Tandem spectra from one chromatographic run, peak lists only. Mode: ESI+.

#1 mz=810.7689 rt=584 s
- 551.5009 / 100
- 184.0729 / 75
- 579.5314 / 6
- 523.4738 / 6
- 264.2696 / 4
- 537.4614 / 4
- 808.0092 / 3
- 793.6905 / 3

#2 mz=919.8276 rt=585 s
- 902.7314 / 100
- 598.4902 / 96
- 600.5052 / 73
- 622.4902 / 67
- 597.4866 / 62
- 624.5054 / 54
- 599.5031 / 43
- 621.4872 / 34
- 623.5020 / 26
- 620.5292 / 19
- 572.4736 / 16
- 337.2727 / 15
- 884.7240 / 12
- 648.5071 / 12
- 619.5282 / 11
- 626.5181 / 9
- 571.4707 / 9
- 338.2769 / 9

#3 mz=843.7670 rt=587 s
- 826.6996 / 100
- 548.4752 / 92
- 572.4756 / 80
- 546.4604 / 58
- 598.4910 / 57
- 547.4721 / 54
- 574.4913 / 50
- 550.4915 / 47
- 570.4601 / 45
- 576.5069 / 43
- 571.4725 / 41
- 545.4568 / 33
- 549.4877 / 25
- 573.4884 / 23
- 597.4879 / 23
- 569.4568 / 22
- 575.5038 / 20
- 522.4617 / 20

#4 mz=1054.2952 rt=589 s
- 1054.2953 / 100
- 355.0707 / 29
- 429.0893 / 21
- 503.1086 / 19
- 281.0519 / 15
- 221.0852 / 10
- 1037.2721 / 9
- 341.0188 / 7
- 577.1263 / 6
- 415.0366 / 5
- 295.1040 / 5
- 369.1234 / 3
- 207.0326 / 3
- 147.0660 / 2
- 1050.9343 / 2
- 266.9996 / 2
- 489.0533 / 1
- 400.9861 / 1

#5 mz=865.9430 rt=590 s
- 849.6985 / 100
- 575.5001 / 71
- 521.4548 / 49
- 577.5154 / 37
- 578.5192 / 34
- 599.5007 / 28
- 593.4598 / 28
- 601.5184 / 24
- 593.5153 / 22
- 576.5089 / 21
- 545.4543 / 20
- 257.1918 / 16
- 623.5011 / 16
- 551.5067 / 13
- 313.2722 / 12
- 606.5436 / 11
- 580.5364 / 11
- 567.4402 / 11

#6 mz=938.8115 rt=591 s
- 577.5189 / 100
- 921.7518 / 20
- 88.1134 / 19
- 665.5125 / 12
- 903.7424 / 11
- 639.4982 / 10
- 627.5355 / 6
- 575.5016 / 6
- 601.5186 / 6
- 327.2325 / 4
- 309.2222 / 3
- 313.2739 / 3
- 339.2910 / 3
- 625.5176 / 3
- 578.5223 / 3
- 603.5373 / 3
- 549.4866 / 2
- 579.5278 / 2

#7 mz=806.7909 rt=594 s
- 535.4716 / 100
- 561.4856 / 38
- 575.5042 / 35
- 547.4695 / 33
- 521.4551 / 32
- 533.4533 / 30
- 507.4387 / 29
- 788.7817 / 24
- 509.4577 / 22
- 184.0742 / 22
- 550.5552 / 20
- 522.5233 / 11
- 549.4883 / 9
- 589.5116 / 7
- 789.6923 / 5
- 563.5062 / 4
- 603.5444 / 3
- 568.5732 / 2

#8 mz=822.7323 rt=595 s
- 822.7369 / 100
- 549.4759 / 11
- 550.4838 / 11
- 577.5038 / 8
- 548.4703 / 8
- 524.4684 / 7
- 576.4970 / 7
- 523.4623 / 6
- 551.4830 / 6
- 575.4853 / 5
- 547.4692 / 4
- 578.5049 / 3
- 525.4714 / 3
- 579.5262 / 3
- 522.4619 / 3
- 805.7192 / 2
- 552.5023 / 2
- 521.4536 / 2

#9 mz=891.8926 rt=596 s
- 578.5211 / 100
- 579.5227 / 84
- 577.5158 / 69
- 580.5219 / 64
- 874.7498 / 39
- 547.4708 / 30
- 576.5057 / 25
- 575.4987 / 17
- 618.5167 / 15
- 875.7282 / 14
- 619.5166 / 12
- 623.4933 / 10
- 592.4976 / 10
- 549.4854 / 10
- 617.5118 / 9
- 591.4979 / 8
- 619.4667 / 6
- 573.4842 / 5

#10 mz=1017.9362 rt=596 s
- 1017.9209 / 100
- 88.1138 / 10
- 912.8184 / 8
- 673.5173 / 3
- 930.8229 / 2
- 649.5459 / 2
- 655.5886 / 2
- 999.6828 / 2
- 875.7087 / 2
- 1000.6447 / 1
- 900.7230 / 1
- 844.7455 / 1
- 116.1481 / 1
- 599.4813 / 1
- 982.8192 / 1
- 912.8678 / 1
- 912.8976 / 1
- 853.7181 / 1

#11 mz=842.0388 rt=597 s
- 575.4976 / 100
- 577.5215 / 40
- 569.4594 / 29
- 545.4557 / 14
- 571.4760 / 12
- 825.6970 / 9
- 549.4858 / 8
- 543.4437 / 7
- 560.5479 / 5
- 807.6948 / 5
- 233.1924 / 4
- 521.4630 / 4
- 825.7256 / 3
- 597.5016 / 3
- 523.4686 / 3
- 551.5027 / 3
- 573.4729 / 2
- 603.5328 / 2

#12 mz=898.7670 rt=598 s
- 898.7718 / 100
- 601.5109 / 38
- 600.5067 / 35
- 881.7490 / 29
- 599.5014 / 14
- 577.5079 / 5
- 578.5125 / 4
- 603.5259 / 4
- 602.5223 / 4
- 598.4866 / 4
- 576.5014 / 3
- 579.5160 / 3
- 863.7397 / 3
- 575.4957 / 2
- 625.5020 / 2
- 624.4987 / 2
- 627.5231 / 1
- 597.4890 / 1

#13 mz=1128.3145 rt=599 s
- 1128.3132 / 100
- 429.0896 / 25
- 355.0708 / 22
- 503.1085 / 10
- 281.0518 / 10
- 1111.2903 / 8
- 221.0850 / 8
- 341.0191 / 6
- 295.1041 / 4
- 577.1268 / 3
- 369.1237 / 3
- 415.0357 / 3
- 207.0324 / 2
- 651.1459 / 2
- 1124.7124 / 1
- 266.9990 / 1
- 147.0659 / 1
- 1095.2592 / 1

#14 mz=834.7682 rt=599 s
- 563.4924 / 100
- 562.4877 / 89
- 537.4766 / 59
- 575.4905 / 57
- 536.4755 / 54
- 549.4731 / 46
- 574.4910 / 40
- 561.4841 / 40
- 548.4698 / 40
- 535.4691 / 36
- 817.7175 / 28
- 589.5117 / 26
- 577.5104 / 26
- 588.5111 / 21
- 534.4587 / 16
- 576.5016 / 16
- 560.4724 / 15
- 184.0721 / 10

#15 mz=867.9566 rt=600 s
- 523.4695 / 100
- 595.4704 / 43
- 623.4970 / 32
- 851.7104 / 25
- 549.4867 / 14
- 575.5015 / 12
- 601.5204 / 12
- 547.4705 / 11
- 311.2361 / 8
- 603.5264 / 8
- 571.4700 / 7
- 597.4899 / 7
- 577.5167 / 5
- 569.4556 / 5
- 313.2739 / 5
- 573.4787 / 4
- 293.2252 / 3
- 578.5220 / 3

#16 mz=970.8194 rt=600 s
- 625.5156 / 100
- 623.5007 / 42
- 953.7567 / 37
- 697.5155 / 34
- 649.5161 / 26
- 313.2683 / 9
- 311.2371 / 8
- 671.5018 / 7
- 627.5312 / 5
- 624.5035 / 5
- 293.2267 / 5
- 339.2884 / 5
- 967.6761 / 5
- 647.5012 / 5
- 621.4860 / 4
- 699.5302 / 4
- 673.5187 / 4
- 935.7451 / 3

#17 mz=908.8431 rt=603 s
- 587.5029 / 100
- 891.7425 / 67
- 575.5031 / 53
- 611.5006 / 47
- 623.5026 / 34
- 589.5179 / 34
- 890.8304 / 32
- 635.5016 / 27
- 609.4827 / 16
- 561.4854 / 15
- 601.5186 / 11
- 337.2736 / 8
- 637.5175 / 8
- 649.5168 / 7
- 625.5192 / 7
- 287.2373 / 6
- 873.7288 / 6
- 325.2740 / 5

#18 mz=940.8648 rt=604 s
- 612.6088 / 100
- 88.1134 / 82
- 264.2690 / 69
- 577.5181 / 10
- 603.5358 / 8
- 923.7684 / 5
- 937.8268 / 5
- 579.5358 / 5
- 629.5514 / 5

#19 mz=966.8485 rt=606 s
- 966.8410 / 100
- 88.1131 / 20
- 577.5158 / 15
- 575.5032 / 3
- 605.5499 / 3
- 949.7751 / 2
- 693.5359 / 1
- 603.5367 / 1

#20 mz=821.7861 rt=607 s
- 548.4750 / 100
- 550.4905 / 87
- 576.5066 / 82
- 547.4720 / 54
- 524.4751 / 51
- 549.4863 / 46
- 575.5035 / 35
- 523.4723 / 29
- 522.4598 / 25
- 578.5212 / 15
- 521.4561 / 14
- 577.5180 / 7
- 804.7163 / 6
- 552.5038 / 4
- 819.1226 / 3
- 263.2368 / 2
- 604.5411 / 2
- 551.5010 / 2

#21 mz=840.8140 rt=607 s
- 840.8160 / 100
- 584.5756 / 13
- 264.2689 / 10
- 262.2531 / 8
- 558.5632 / 4
- 586.5911 / 3
- 364.3590 / 1
- 236.2364 / 1

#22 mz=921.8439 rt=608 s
- 576.5078 / 100
- 575.5039 / 82
- 648.5082 / 36
- 904.7483 / 35
- 601.5195 / 31
- 624.5078 / 27
- 905.7601 / 26
- 625.5181 / 26
- 623.5026 / 25
- 649.5197 / 21
- 647.5049 / 15
- 578.5233 / 13
- 600.5080 / 10
- 577.5178 / 10
- 313.2715 / 9
- 599.5038 / 8
- 622.4918 / 7
- 311.2388 / 7

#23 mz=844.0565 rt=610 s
- 577.5195 / 100
- 571.4780 / 40
- 573.4789 / 33
- 827.7077 / 23
- 545.4620 / 21
- 549.4886 / 12
- 575.5161 / 12
- 523.4676 / 11
- 547.4764 / 7
- 523.4903 / 7
- 573.5086 / 6
- 575.4895 / 5
- 215.1805 / 5
- 599.4903 / 4
- 547.5114 / 4
- 599.5111 / 4
- 587.5893 / 4
- 265.2568 / 4

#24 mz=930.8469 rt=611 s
- 930.8486 / 100
- 102.1282 / 15
- 264.2690 / 2
- 602.6164 / 2
- 74.0982 / 2
- 265.2680 / 1
- 601.6044 / 1
- 912.8678 / 1
- 648.6150 / 1
- 266.2748 / 1
- 602.5064 / 1
- 601.5122 / 1

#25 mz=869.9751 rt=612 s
- 549.4885 / 100
- 573.4854 / 76
- 597.4875 / 76
- 599.5004 / 66
- 853.7345 / 54
- 575.4995 / 52
- 603.5305 / 40
- 571.4664 / 33
- 551.5000 / 30
- 577.5169 / 26
- 313.2701 / 14
- 835.7219 / 11
- 782.5897 / 10
- 598.4872 / 9
- 269.2267 / 9
- 523.4615 / 8
- 524.4739 / 7
- 853.7692 / 7

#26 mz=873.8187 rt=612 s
- 576.5038 / 100
- 856.7439 / 99
- 600.5048 / 85
- 599.5009 / 56
- 575.4995 / 55
- 574.4896 / 55
- 602.5193 / 53
- 577.5168 / 46
- 578.5195 / 44
- 573.4857 / 41
- 601.5175 / 34
- 838.7360 / 18
- 263.2367 / 9
- 870.9882 / 8
- 261.2214 / 8
- 313.2736 / 6
- 604.5362 / 5
- 550.4914 / 5

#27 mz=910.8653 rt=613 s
- 589.5187 / 100
- 893.7592 / 76
- 892.8472 / 50
- 637.5179 / 48
- 625.5178 / 42
- 611.5024 / 41
- 563.5021 / 36
- 577.5169 / 28
- 575.5025 / 28
- 613.5184 / 22
- 651.5292 / 15
- 623.5044 / 11
- 601.5197 / 11
- 313.2641 / 8
- 587.5031 / 8
- 287.2374 / 7
- 339.2902 / 7
- 875.7535 / 6

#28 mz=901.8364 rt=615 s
- 884.7702 / 100
- 602.5173 / 72
- 603.5258 / 64
- 604.5308 / 61
- 601.5110 / 58
- 628.5308 / 40
- 627.5265 / 37
- 577.5095 / 36
- 578.5149 / 28
- 600.5064 / 28
- 576.5058 / 28
- 605.5394 / 20
- 626.5214 / 16
- 606.5430 / 15
- 866.7578 / 14
- 575.5009 / 11
- 629.5402 / 9
- 630.5425 / 9

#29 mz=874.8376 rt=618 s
- 575.5024 / 100
- 603.5334 / 74
- 601.5181 / 52
- 577.5171 / 43
- 857.7578 / 22
- 576.5081 / 10
- 600.5085 / 7
- 552.5079 / 4
- 574.4918 / 4
- 578.5209 / 4
- 553.5129 / 4
- 265.2531 / 3
- 579.5255 / 3
- 871.9945 / 3
- 602.5237 / 3
- 839.7502 / 3
- 339.2900 / 3
- 599.5019 / 2

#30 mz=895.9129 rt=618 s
- 613.6064 / 100
- 264.2684 / 61
- 551.5012 / 57
- 612.6092 / 35
- 623.4986 / 32
- 265.2711 / 29
- 575.5001 / 23
- 879.7405 / 14
- 577.5157 / 14
- 599.5029 / 7
- 603.5334 / 7
- 601.5202 / 6
- 611.6044 / 6
- 88.1124 / 6
- 313.2749 / 5
- 550.4902 / 4

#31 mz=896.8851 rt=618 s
- 551.5036 / 100
- 623.5026 / 67
- 575.5023 / 36
- 879.7396 / 28
- 577.5187 / 17
- 599.5029 / 9
- 311.2374 / 8
- 313.2726 / 8
- 597.4881 / 6
- 549.4807 / 4
- 293.2267 / 4
- 239.2376 / 3
- 552.5042 / 3
- 601.5217 / 2
- 287.2398 / 2
- 625.5202 / 2
- 269.2284 / 2
- 614.6140 / 2

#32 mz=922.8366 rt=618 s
- 577.5182 / 100
- 649.5192 / 44
- 623.5040 / 40
- 905.7606 / 27
- 311.2383 / 13
- 575.5035 / 9
- 293.2275 / 7
- 313.2735 / 6
- 339.2902 / 5
- 601.5174 / 4
- 919.8376 / 4
- 625.5170 / 3
- 265.2529 / 3
- 227.1800 / 2
- 578.5226 / 2
- 887.7521 / 2
- 239.2372 / 2
- 269.2261 / 2

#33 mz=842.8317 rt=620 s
- 842.8298 / 100
- 586.5898 / 14
- 264.2665 / 13
- 364.3610 / 1

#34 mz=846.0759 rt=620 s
- 575.4991 / 100
- 573.4861 / 81
- 549.4831 / 52
- 577.5225 / 29
- 547.4659 / 20
- 551.5005 / 13
- 829.7265 / 13
- 601.5147 / 12
- 601.5371 / 7
- 313.2760 / 4
- 264.2686 / 4
- 588.5869 / 4
- 261.2242 / 3
- 263.2378 / 3
- 265.2718 / 3
- 811.6817 / 3
- 239.2302 / 2
- 758.6059 / 2

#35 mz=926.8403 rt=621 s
- 909.7802 / 100
- 627.5234 / 58
- 653.5421 / 50
- 605.5401 / 48
- 626.5207 / 47
- 604.5359 / 45
- 578.5192 / 37
- 652.5346 / 35
- 579.5236 / 31
- 577.5119 / 23
- 603.5288 / 20
- 625.5184 / 15
- 576.5062 / 12
- 629.5391 / 10
- 628.5375 / 10
- 651.5338 / 8
- 891.7715 / 6
- 313.2554 / 6

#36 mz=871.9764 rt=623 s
- 575.5049 / 100
- 599.5052 / 87
- 573.4873 / 46
- 577.5218 / 37
- 855.7480 / 32
- 601.5203 / 31
- 551.5010 / 24
- 837.7276 / 6
- 313.2757 / 5
- 549.4926 / 5
- 576.5101 / 5
- 574.4895 / 4
- 854.7287 / 4
- 261.2245 / 3
- 598.4903 / 3
- 287.2363 / 3
- 339.2922 / 3
- 855.6901 / 3

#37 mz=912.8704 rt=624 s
- 894.8599 / 100
- 895.7708 / 77
- 639.5306 / 54
- 613.5202 / 48
- 577.5192 / 41
- 589.5191 / 30
- 591.5333 / 30
- 615.5341 / 29
- 563.5034 / 29
- 625.5201 / 22
- 627.5363 / 21
- 575.5047 / 16
- 603.5338 / 13
- 264.2691 / 12
- 653.5531 / 11
- 614.6240 / 8
- 599.5029 / 8
- 877.7665 / 8

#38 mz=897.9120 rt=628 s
- 577.5170 / 100
- 625.5202 / 29
- 599.5019 / 28
- 881.7604 / 24
- 576.5090 / 19
- 575.5007 / 18
- 601.5187 / 14
- 880.7411 / 12
- 551.5024 / 12
- 624.5049 / 11
- 552.5063 / 11
- 600.5095 / 8
- 313.2715 / 8
- 287.2374 / 6
- 578.5257 / 6
- 339.2877 / 6
- 269.2264 / 5
- 603.5325 / 5

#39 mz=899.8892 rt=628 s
- 601.5195 / 100
- 577.5195 / 70
- 627.5358 / 63
- 603.5349 / 61
- 883.7769 / 41
- 578.5240 / 32
- 575.5042 / 19
- 599.5046 / 18
- 882.7634 / 13
- 626.5238 / 13
- 600.5078 / 10
- 865.7631 / 10
- 605.5508 / 6
- 289.2539 / 6
- 625.5183 / 6
- 339.2910 / 6
- 313.2745 / 5
- 629.5522 / 5

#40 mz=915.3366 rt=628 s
- 616.5392 / 100
- 618.5538 / 69
- 602.5229 / 66
- 615.5355 / 63
- 897.8812 / 56
- 601.5192 / 44
- 898.7887 / 44
- 617.5516 / 43
- 630.5535 / 22
- 59.0631 / 21
- 915.3361 / 15
- 590.5214 / 13
- 629.5504 / 13
- 604.5392 / 12
- 588.5087 / 12
- 603.5347 / 10
- 589.5189 / 9
- 628.5419 / 9

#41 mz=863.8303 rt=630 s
- 590.5215 / 100
- 564.5062 / 89
- 578.5221 / 69
- 589.5180 / 48
- 563.5020 / 45
- 576.5056 / 36
- 577.5161 / 35
- 566.5203 / 26
- 604.5352 / 24
- 575.5007 / 17
- 565.5164 / 14
- 592.5371 / 11
- 603.5334 / 8
- 591.5290 / 7
- 846.7569 / 6
- 562.4927 / 2
- 861.0231 / 2
- 550.4921 / 2

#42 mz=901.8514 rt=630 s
- 602.5222 / 100
- 578.5223 / 74
- 601.5190 / 59
- 604.5376 / 55
- 628.5391 / 49
- 577.5194 / 47
- 884.7787 / 47
- 603.5341 / 33
- 627.5342 / 23
- 576.5067 / 10
- 866.7689 / 10
- 600.5066 / 8
- 580.5361 / 6
- 289.2531 / 6
- 575.5009 / 6
- 339.2898 / 6
- 606.5533 / 5
- 552.5076 / 5

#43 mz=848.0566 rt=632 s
- 575.5021 / 100
- 577.5159 / 42
- 549.4819 / 36
- 551.5034 / 23
- 550.4858 / 7
- 574.4993 / 6
- 603.5253 / 4
- 576.5110 / 4
- 831.7367 / 3
- 551.5322 / 3
- 239.2328 / 2
- 831.6943 / 2
- 603.5471 / 1
- 573.5011 / 1
- 573.6566 / 1
- 547.4824 / 1
- 263.2292 / 1
- 846.0132 / 1

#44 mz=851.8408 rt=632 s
- 578.5211 / 100
- 577.5178 / 69
- 552.5060 / 60
- 551.5032 / 40
- 579.5239 / 3
- 550.4897 / 3
- 834.7587 / 3
- 239.2368 / 2
- 849.0638 / 2
- 580.5347 / 2
- 265.2533 / 2
- 549.4853 / 1
- 576.6775 / 1
- 313.2735 / 1

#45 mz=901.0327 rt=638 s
- 601.5184 / 100
- 577.5179 / 55
- 603.5338 / 48
- 627.5336 / 41
- 883.7730 / 27
- 579.5340 / 20
- 602.5208 / 12
- 599.5004 / 10
- 575.5033 / 7
- 578.5213 / 7
- 604.5367 / 5
- 865.7581 / 4
- 628.5365 / 4
- 884.7812 / 4
- 289.2522 / 4
- 339.2901 / 4
- 605.5489 / 4
- 313.2729 / 4

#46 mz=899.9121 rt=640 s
- 601.5176 / 100
- 578.5200 / 57
- 882.7643 / 51
- 577.5196 / 49
- 602.5247 / 44
- 600.5072 / 41
- 603.5348 / 39
- 626.5204 / 27
- 599.5041 / 25
- 627.5331 / 20
- 883.7795 / 15
- 579.5346 / 13
- 576.5092 / 13
- 575.5023 / 12
- 625.5195 / 10
- 604.5333 / 7
- 313.2733 / 6
- 339.2930 / 6

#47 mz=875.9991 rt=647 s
- 577.5199 / 100
- 603.5355 / 69
- 576.5077 / 32
- 602.5226 / 31
- 578.5216 / 22
- 575.5030 / 20
- 601.5193 / 13
- 604.5395 / 6
- 858.7676 / 5
- 579.5331 / 3
- 859.7814 / 3
- 265.2522 / 2
- 605.5493 / 1
- 313.2722 / 1

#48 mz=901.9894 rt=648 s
- 603.5329 / 100
- 602.5222 / 40
- 601.5169 / 31
- 604.5379 / 18
- 629.5480 / 15
- 605.5457 / 13
- 577.5140 / 13
- 884.7763 / 9
- 575.5048 / 9
- 628.5353 / 7
- 885.7903 / 6
- 578.5212 / 6
- 627.5310 / 3
- 576.5099 / 2
- 265.2553 / 2
- 600.5114 / 2
- 339.2870 / 2
- 631.5678 / 2

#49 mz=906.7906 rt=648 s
- 607.5551 / 100
- 606.5516 / 96
- 605.5429 / 85
- 633.5715 / 78
- 632.5682 / 70
- 578.5212 / 70
- 579.5241 / 67
- 604.5374 / 65
- 577.5162 / 44
- 631.5653 / 29
- 603.5343 / 28
- 889.8121 / 22
- 576.5072 / 15
- 609.5715 / 14
- 608.5706 / 13
- 903.9431 / 6
- 635.5892 / 5
- 575.5045 / 5

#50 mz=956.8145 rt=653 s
- 657.5794 / 100
- 629.5488 / 78
- 659.5957 / 74
- 939.8369 / 72
- 601.5180 / 64
- 631.5650 / 54
- 633.5801 / 52
- 655.5648 / 42
- 627.5335 / 41
- 603.5334 / 23
- 605.5490 / 21
- 683.5977 / 18
- 921.8267 / 13
- 599.5024 / 10
- 289.2523 / 7
- 953.8076 / 6
- 577.5171 / 6
- 339.2890 / 4

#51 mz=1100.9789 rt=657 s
- 1100.9769 / 100
- 827.7087 / 41
- 801.6963 / 28
- 577.5181 / 18
- 1083.9495 / 10
- 803.7012 / 7
- 575.4996 / 6
- 603.5340 / 2
- 829.7230 / 2
- 551.5032 / 2
- 601.5150 / 2
- 549.4918 / 1
- 545.4540 / 1
- 571.4804 / 1
- 489.4250 / 1
- 802.7023 / 1
- 828.7090 / 1
- 239.2365 / 1

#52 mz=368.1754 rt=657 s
- 88.1140 / 100
- 89.1163 / 60
- 323.3224 / 23
- 199.9694 / 9
- 116.1425 / 7
- 215.1803 / 5
- 351.1942 / 5
- 102.0906 / 4
- 102.1312 / 2
- 315.2594 / 2
- 258.2284 / 2
- 212.1352 / 2
- 161.1407 / 2
- 102.1405 / 1
- 90.1223 / 1

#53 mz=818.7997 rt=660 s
- 818.7928 / 100
- 547.5461 / 36
- 545.5292 / 25
- 519.5151 / 24
- 521.5276 / 20
- 547.4700 / 18
- 521.4619 / 9
- 573.4877 / 7
- 517.4852 / 7
- 760.5932 / 5
- 184.0741 / 5
- 575.5002 / 5
- 519.4252 / 4
- 559.5482 / 4
- 545.4695 / 4
- 523.4742 / 3
- 503.4793 / 3
- 489.4658 / 3

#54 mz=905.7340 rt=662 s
- 606.5535 / 100
- 605.5503 / 65
- 632.5690 / 64
- 577.5191 / 56
- 578.5229 / 51
- 604.5381 / 44
- 633.5809 / 31
- 631.5667 / 29
- 607.5662 / 27
- 603.5354 / 22
- 576.5082 / 9
- 888.8109 / 9
- 608.5692 / 8
- 575.5079 / 5
- 634.5891 / 3
- 265.2527 / 2
- 579.5316 / 2
- 902.9402 / 2

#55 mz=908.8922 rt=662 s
- 635.5882 / 100
- 634.5848 / 85
- 578.5226 / 85
- 579.5257 / 84
- 609.5722 / 75
- 608.5692 / 69
- 607.5615 / 51
- 577.5192 / 33
- 606.5544 / 31
- 633.5821 / 26
- 605.5493 / 9
- 891.8309 / 5
- 580.5375 / 4
- 905.9556 / 4
- 581.5416 / 3
- 265.2521 / 2
- 636.5941 / 2
- 266.2564 / 1

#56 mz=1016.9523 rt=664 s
- 1016.9534 / 100
- 102.1286 / 18
- 999.8766 / 2
- 695.6310 / 2
- 667.5970 / 2
- 88.1137 / 1
- 669.6143 / 1
- 641.5914 / 1
- 693.6245 / 1

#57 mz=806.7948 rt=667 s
- 535.5438 / 100
- 806.7956 / 96
- 533.5283 / 47
- 184.0732 / 45
- 507.5175 / 7
- 561.5557 / 7
- 789.7667 / 4
- 563.5835 / 3
- 257.2462 / 3
- 505.5018 / 2
- 747.5078 / 2

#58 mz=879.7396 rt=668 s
- 879.7450 / 100
- 606.5511 / 16
- 578.5223 / 15
- 580.5331 / 14
- 579.5283 / 13
- 605.5463 / 11
- 577.5181 / 7
- 604.5380 / 3
- 597.4844 / 2
- 623.4999 / 2
- 599.4987 / 1
- 876.9501 / 1
- 575.5020 / 1
- 862.7905 / 1
- 601.5238 / 1
- 603.5348 / 1

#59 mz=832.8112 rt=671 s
- 832.8060 / 100
- 535.5467 / 29
- 561.5565 / 24
- 559.5436 / 20
- 533.5295 / 14
- 184.0732 / 7
- 649.5165 / 6
- 773.5157 / 4
- 561.4791 / 3
- 589.5893 / 3
- 563.5762 / 3
- 573.5029 / 3
- 576.4971 / 3
- 531.5027 / 2
- 815.7993 / 2
- 503.4971 / 2
- 550.4945 / 2
- 535.4683 / 2

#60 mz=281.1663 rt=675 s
- 151.0279 / 100
- 150.0265 / 76
- 149.0224 / 55
- 281.1656 / 22
- 207.0907 / 16
- 206.0888 / 8
- 205.0849 / 4
- 122.0312 / 4
- 121.0294 / 3
- 123.0356 / 3
- 93.0340 / 2
- 65.0407 / 1

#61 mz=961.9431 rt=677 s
- 662.6136 / 100
- 661.6112 / 59
- 604.5371 / 57
- 632.5679 / 39
- 603.5327 / 36
- 634.5836 / 30
- 688.6311 / 28
- 664.6309 / 22
- 631.5652 / 21
- 660.6001 / 18
- 633.5809 / 16
- 576.5057 / 16
- 663.6276 / 11
- 687.6271 / 11
- 575.5029 / 10
- 606.5532 / 10
- 944.8702 / 10
- 578.5222 / 9

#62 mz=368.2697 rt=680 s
- 88.1130 / 100
- 368.2679 / 58
- 89.1160 / 57
- 90.1183 / 10
- 323.3055 / 4
- 199.9659 / 4
- 102.0905 / 3
- 102.1279 / 2
- 333.2446 / 2
- 281.2063 / 2
- 135.1127 / 2
- 351.2398 / 2
- 267.1789 / 1

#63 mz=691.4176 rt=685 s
- 413.2650 / 100
- 301.1414 / 30
- 691.4166 / 28
- 370.3486 / 2
- 576.5050 / 2

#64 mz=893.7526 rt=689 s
- 893.7462 / 100
- 594.5887 / 21
- 620.6073 / 17
- 593.5867 / 10
- 592.5767 / 8
- 578.5226 / 6
- 619.6006 / 6
- 876.8464 / 5
- 591.5713 / 4
- 577.5187 / 3
- 605.5465 / 2
- 606.5504 / 2
- 604.5276 / 1
- 566.5632 / 1
- 603.5447 / 1
- 806.5749 / 1
- 620.5283 / 1
- 552.5166 / 1

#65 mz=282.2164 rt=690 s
- 151.0276 / 100
- 152.0305 / 63
- 150.0262 / 56
- 282.2182 / 39
- 149.0232 / 31
- 208.0937 / 14
- 207.0935 / 11
- 180.9794 / 9
- 222.1575 / 6
- 199.1399 / 6
- 219.0846 / 6
- 240.1658 / 6
- 197.1669 / 5
- 121.0273 / 4
- 122.0356 / 4
- 84.0840 / 4
- 206.0879 / 4
- 183.1542 / 4

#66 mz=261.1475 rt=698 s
- 98.9744 / 100
- 141.0060 / 51
- 242.9613 / 30
- 201.0058 / 27
- 160.0346 / 18
- 159.1128 / 18
- 140.0056 / 17
- 226.1915 / 14
- 219.0883 / 14
- 201.0643 / 13
- 142.0353 / 11
- 88.1079 / 9
- 160.0421 / 6

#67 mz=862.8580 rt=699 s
- 563.5753 / 100
- 589.5181 / 79
- 563.5003 / 65
- 577.5206 / 64
- 589.5886 / 52
- 561.5610 / 38
- 603.5322 / 25
- 505.4955 / 22
- 575.4996 / 18
- 519.5140 / 10
- 565.5153 / 8
- 591.5269 / 7
- 845.7636 / 6
- 533.5279 / 5
- 564.5084 / 5
- 845.8151 / 4
- 265.2526 / 4
- 591.5988 / 4

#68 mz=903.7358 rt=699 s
- 604.5388 / 100
- 603.5345 / 58
- 630.5522 / 13
- 606.5532 / 12
- 602.5198 / 10
- 886.7926 / 10
- 605.5495 / 7
- 576.5074 / 7
- 629.5483 / 6
- 578.5221 / 6
- 601.5165 / 5
- 575.5010 / 4
- 577.5196 / 4
- 632.5700 / 2
- 900.9394 / 2
- 265.2533 / 2

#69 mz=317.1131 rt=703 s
- 317.1154 / 100
- 256.9588 / 10
- 88.1153 / 6
- 102.0950 / 4
- 197.0741 / 2
- 154.9301 / 2
- 239.0894 / 2
- 215.1203 / 2
- 132.0684 / 1
- 100.0756 / 1
- 275.1853 / 1
- 215.0593 / 1
- 174.1153 / 1

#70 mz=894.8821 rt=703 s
- 621.6188 / 100
- 593.5878 / 73
- 894.8773 / 52
- 877.8580 / 15
- 579.5385 / 10
- 575.5034 / 10
- 549.4896 / 9
- 597.4900 / 6
- 573.4846 / 6
- 551.5090 / 6
- 607.5673 / 6
- 621.4981 / 5
- 877.7433 / 5
- 623.4973 / 4
- 859.7161 / 4
- 565.5604 / 3
- 599.5016 / 3
- 877.7150 / 3

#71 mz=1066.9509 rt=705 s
- 1066.9525 / 100
- 1049.9281 / 56
- 793.6855 / 36
- 177.1633 / 15
- 537.4445 / 11
- 444.3739 / 9
- 899.7816 / 5
- 603.5088 / 5
- 347.2727 / 2
- 669.5624 / 2
- 873.7681 / 2
- 657.5583 / 2
- 643.5403 / 2
- 617.5317 / 2
- 285.2579 / 1
- 121.1008 / 1
- 401.3205 / 1
- 913.7977 / 1

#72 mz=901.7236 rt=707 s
- 602.5231 / 100
- 601.5194 / 53
- 604.5382 / 49
- 603.5345 / 28
- 884.7790 / 27
- 628.5377 / 17
- 578.5222 / 14
- 577.5182 / 7
- 627.5338 / 7
- 576.5073 / 5
- 866.7678 / 4
- 600.5069 / 3
- 575.5059 / 3
- 898.9247 / 3
- 630.5533 / 2
- 339.2891 / 2
- 599.5045 / 2

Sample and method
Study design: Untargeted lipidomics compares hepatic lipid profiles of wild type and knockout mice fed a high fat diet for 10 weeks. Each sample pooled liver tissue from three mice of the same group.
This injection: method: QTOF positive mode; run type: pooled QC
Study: Metabolomics Workbench ST000683 - GNPS - Untargeted Lipidomics for hepatic lipid profile wild type versus knockout
